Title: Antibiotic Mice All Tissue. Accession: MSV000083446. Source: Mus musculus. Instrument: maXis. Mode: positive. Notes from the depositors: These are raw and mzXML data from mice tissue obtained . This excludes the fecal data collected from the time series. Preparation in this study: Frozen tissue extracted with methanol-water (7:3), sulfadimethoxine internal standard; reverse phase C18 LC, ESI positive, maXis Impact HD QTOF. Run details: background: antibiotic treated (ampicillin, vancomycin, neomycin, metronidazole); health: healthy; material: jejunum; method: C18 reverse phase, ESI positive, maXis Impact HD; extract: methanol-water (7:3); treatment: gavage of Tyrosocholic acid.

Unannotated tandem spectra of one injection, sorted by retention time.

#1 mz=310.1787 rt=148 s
major: m/z 116.072 129.103 136.063
minor: m/z 84.046 97.024 110.972 111.098 115.086 137.069 171.114 221.035 237.035 240.168 247.135

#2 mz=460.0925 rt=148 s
major: m/z 97.027 136.060 137.058 152.054 153.062 348.071
minor: m/z 112.054 129.102 136.132 136.996 162.025 183.061 268.105 293.149

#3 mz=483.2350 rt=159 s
major: m/z 84.046 88.038 110.069 129.101 130.102 177.084 183.144 185.092 186.101 213.084 230.148 231.158 305.175 406.224

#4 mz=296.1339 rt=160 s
major: m/z 136.062 139.050 191.083
minor: m/z 79.053 87.996 97.032 98.977 108.051 111.049 119.053 119.072 150.096 192.080 237.097

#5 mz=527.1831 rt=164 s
major: m/z 147.057 148.059 149.071 151.982 181.043 205.035 231.039 249.056 268.076 269.088 293.098 380.117 381.138 397.121

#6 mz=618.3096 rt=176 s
major: m/z 133.056 244.095 245.088 287.952 298.105 315.126 331.960 393.975 415.972 455.992 475.994 477.992 540.009 558.018

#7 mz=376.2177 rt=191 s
major: m/z 172.086 198.065 200.079 216.076 243.088
minor: m/z 129.099 145.074 173.096 190.089 199.071 214.103 217.081 229.084 244.088

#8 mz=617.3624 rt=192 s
major: m/z 111.051 129.103 133.065 185.105 201.128 205.070 213.124 244.096 285.157 286.120 451.210 600.291 615.352 617.365

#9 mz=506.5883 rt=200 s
major: m/z 129.100 148.061 185.055 203.063 204.072 226.116 226.148 258.108 277.111 331.161 332.156 433.208 434.209 474.260

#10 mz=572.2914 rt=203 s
major: m/z 129.101 187.110 199.107 201.120 215.104 227.100 228.105 326.174 346.192 441.197 572.292
minor: m/z 120.081 169.134 247.123

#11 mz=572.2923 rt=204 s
major: m/z 187.107 199.107 201.120 215.096 227.101 247.132
minor: m/z 84.079 110.065 211.113 216.105 228.098 326.174 327.167 441.207

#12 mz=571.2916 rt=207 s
major: m/z 129.105 231.097 232.099
minor: m/z 101.069 106.051 143.115 215.107 227.099 274.141 300.121 315.206 441.199 469.274 569.311

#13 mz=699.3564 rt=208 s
major: m/z 148.064 159.075 171.115 189.089 227.066 245.078 258.108 277.097 288.125 316.112 317.113 341.140 387.150 388.153

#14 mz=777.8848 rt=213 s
major: m/z 133.063 159.079 227.066 244.088 245.078 288.122 298.092 316.112 317.120 387.151 388.151 486.220
minor: m/z 172.114 258.109

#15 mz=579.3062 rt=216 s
major: m/z 129.102 173.056 187.108 215.101 226.155 227.160 244.127 272.124 325.226 387.153 458.223 472.275 473.280 486.219

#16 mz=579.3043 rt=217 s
major: m/z 129.098 148.058 173.051 187.104 215.100 226.152 272.119 284.126 313.188 325.218 387.145 472.271 473.276 486.224

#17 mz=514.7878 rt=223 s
major: m/z 127.043 129.102 173.055 187.107 215.106 226.155 246.180 272.127 284.129 343.236 344.234 387.155
minor: m/z 188.113 456.326

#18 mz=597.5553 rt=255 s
major: m/z 129.100 221.127 222.130 249.120 331.162
minor: m/z 101.067 120.080 176.102 199.117 226.116 226.152 459.262 474.257 554.232

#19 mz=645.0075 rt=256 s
major: m/z 129.107 333.064 554.245
minor: m/z 147.113 159.117 201.120 207.073 226.161 270.179 334.073 335.059 347.208 555.237 571.277

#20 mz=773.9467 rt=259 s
major: m/z 126.023 462.262 463.268 480.278 481.275 482.275 498.286 499.294
minor: m/z 337.254 355.259 480.178 481.194 516.296 517.304

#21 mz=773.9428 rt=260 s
major: m/z 462.269 480.276 481.275 498.287
minor: m/z 126.022 294.163 337.252 355.230 355.263 463.269 482.282 499.289 516.291 517.320

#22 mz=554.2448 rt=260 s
major: m/z 110.070 126.020 129.096 148.009 187.106 337.259 518.232 536.175 536.237 537.238 554.243
minor: m/z 156.078 226.150 519.231

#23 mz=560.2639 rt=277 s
major: m/z 560.263
minor: m/z 143.081 157.100 181.131 201.117 202.130 279.158 337.236 345.184 506.213 518.289 524.239 554.235 558.251

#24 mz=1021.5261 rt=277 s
major: m/z 145.062 337.248 338.263 462.269 463.277 464.280 480.276 481.287
minor: m/z 150.062 208.064 319.238 465.261 499.304 538.284

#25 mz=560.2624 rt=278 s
major: m/z 129.105 197.123 560.261
minor: m/z 127.047 135.120 137.042 165.086 185.122 209.133 239.153 260.029 387.216 524.240 555.268

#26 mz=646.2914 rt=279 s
major: m/z 462.268 554.245 555.246 556.255
minor: m/z 120.080 144.062 234.119 337.255 357.246 399.143 536.225 545.231 546.324 616.342

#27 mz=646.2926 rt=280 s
major: m/z 554.243 555.250 556.240
minor: m/z 104.052 110.068 126.095 129.099 194.088 199.082 232.112 358.134 463.267 554.174 572.245

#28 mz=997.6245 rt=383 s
major: m/z 184.073 520.340 521.345
minor: m/z 185.079 337.278 478.284 479.296 482.332 500.280 502.332 522.252 522.348 524.281

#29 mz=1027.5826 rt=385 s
major: m/z 184.074 361.279 385.272 484.286 502.295 503.303 508.282 524.277 526.293 527.297 548.272
minor: m/z 500.271 524.234 549.284

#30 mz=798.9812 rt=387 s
major: m/z 104.107 105.111 184.076 520.344 542.317 543.326 544.340 566.322
minor: m/z 86.100 483.236 484.259 519.965 521.331 539.793

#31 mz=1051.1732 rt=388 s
major: m/z 104.111 520.350 521.333 521.359 542.264 542.332 543.299 544.346 545.345 1039.678 1040.640 1040.692
minor: m/z 543.333 1040.592

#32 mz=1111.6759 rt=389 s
major: m/z 104.106 184.076 520.341 542.313 544.336 545.339 566.318 567.323 568.334 569.341 590.326 1109.664 1111.678
minor: m/z 543.332

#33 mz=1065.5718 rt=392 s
major: m/z 155.007 229.041 247.054 311.239 337.269 338.276 385.272 386.281 473.260 508.347 509.287
minor: m/z 293.234 417.230 491.286

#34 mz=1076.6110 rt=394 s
major: m/z 104.103 184.065 459.248 496.340 518.318 519.317 520.322
minor: m/z 155.010 454.289 459.158 460.223 496.384 521.329 621.283

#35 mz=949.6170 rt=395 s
major: m/z 184.076 496.355 497.357
minor: m/z 185.075 478.325 497.240 498.276 498.308 498.365

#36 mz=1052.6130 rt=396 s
major: m/z 184.069 496.326 497.337
minor: m/z 185.077 244.080 313.253 436.268 454.283 478.303 497.258 498.350 518.309 518.354 601.214

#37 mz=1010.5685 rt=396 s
major: m/z 184.075 313.270 314.286 436.289 454.197 454.299 455.299
minor: m/z 216.069 282.274 393.236 496.337 504.308 518.271 518.303

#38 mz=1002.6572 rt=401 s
major: m/z 496.336 497.340 518.317 991.661 992.665
minor: m/z 104.107 496.256 498.283 498.334 519.319 991.512 992.579 993.655 994.693

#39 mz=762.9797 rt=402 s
major: m/z 104.107 105.111 518.325 762.974
minor: m/z 106.114 184.075 459.238 496.220 496.331 510.359 516.338 518.211 519.312 519.345

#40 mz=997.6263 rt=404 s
major: m/z 104.109 184.073 496.333 497.334 518.322 519.319 520.329 522.349
minor: m/z 339.283 459.244 478.325 480.304 498.342 523.348

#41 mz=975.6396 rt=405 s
major: m/z 104.109 184.073 496.340 497.341
minor: m/z 478.332 480.319 496.231 498.341

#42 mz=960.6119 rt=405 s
major: m/z 339.288 462.296 480.305 481.310
minor: m/z 216.060 308.296 340.289 419.252 463.303 464.302 482.314

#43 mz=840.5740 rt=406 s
major: m/z 146.982 485.264 544.338 545.339
minor: m/z 339.289 483.249 486.267 542.323 546.349

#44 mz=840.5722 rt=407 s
major: m/z 485.262 542.326 544.335 545.343
minor: m/z 104.106 146.981 483.244 484.251 486.272 518.318 542.278 543.310 544.268 546.333

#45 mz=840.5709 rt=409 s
major: m/z 104.107 485.260 544.335 545.342
minor: m/z 86.093 159.094 184.077 251.097 484.259 486.258 542.314 544.253 546.342 708.086

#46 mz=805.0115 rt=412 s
major: m/z 104.105 485.262 544.341 545.341
minor: m/z 105.106 184.075 486.265 522.355 523.374 536.386 541.343 544.267 546.297 803.022

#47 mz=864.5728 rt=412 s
major: m/z 104.107 485.264 544.336 545.331
minor: m/z 105.113 486.262 545.273 546.337

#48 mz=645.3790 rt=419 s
major: m/z 122.060 140.072 152.065 170.078 188.092 206.086 220.038 294.067 341.305 342.308 482.330 542.296 542.332 560.331

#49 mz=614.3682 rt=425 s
major: m/z 122.056 140.070 158.080 176.090 220.034 267.262 341.302 342.310
minor: m/z 104.108 234.091 294.068 312.061 319.223 560.332

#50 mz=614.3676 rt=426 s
major: m/z 122.064 140.075 158.083 176.092 220.036 341.306 342.308 560.338
minor: m/z 159.083 294.079 319.223 341.237 343.319 542.324

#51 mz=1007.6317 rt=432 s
major: m/z 341.309 464.279 464.326 482.245 482.318 483.333 526.302
minor: m/z 342.295 342.320 421.280 465.318 484.343 504.297 527.294

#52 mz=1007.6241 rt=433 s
major: m/z 341.306 464.316 482.326 483.327 526.305
minor: m/z 184.069 216.062 342.306 465.324 484.323 504.304 504.335 524.381 527.307

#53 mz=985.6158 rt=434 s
major: m/z 482.341 504.307 505.311
minor: m/z 216.058 217.057 341.313 461.254 461.273 464.295 482.280 483.325 505.201 506.310 526.300

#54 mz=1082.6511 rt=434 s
major: m/z 341.307 464.316 465.319 482.322 483.332
minor: m/z 172.971 184.071 216.056 341.240 342.305 483.260 504.327 525.350 527.327

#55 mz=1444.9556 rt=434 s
major: m/z 482.321 483.313 963.618 964.612
minor: m/z 187.104 464.329 482.233 484.310 504.290 963.521 964.672 965.646

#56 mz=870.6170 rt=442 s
major: m/z 104.104 487.279 546.355 547.351
minor: m/z 487.189 548.371

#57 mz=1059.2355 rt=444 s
major: m/z 524.368 525.377 546.334 547.348 1047.735 1048.716 1048.782 1049.741
minor: m/z 526.377 548.363 627.471 1048.625 1048.854 1050.731

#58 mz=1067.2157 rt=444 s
major: m/z 104.106 546.348 547.364
minor: m/z 487.274 488.308 524.345 525.363 538.398 542.331 546.255 548.334 627.445 1026.190 1067.209

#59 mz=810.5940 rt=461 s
major: m/z 146.980 184.070 749.508
minor: m/z 79.051 132.987 185.078 263.153 625.516 626.521 808.597 810.597

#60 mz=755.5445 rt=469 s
major: m/z 184.070 377.263 401.265 402.269
minor: m/z 377.182 378.266 379.271 401.170 403.270
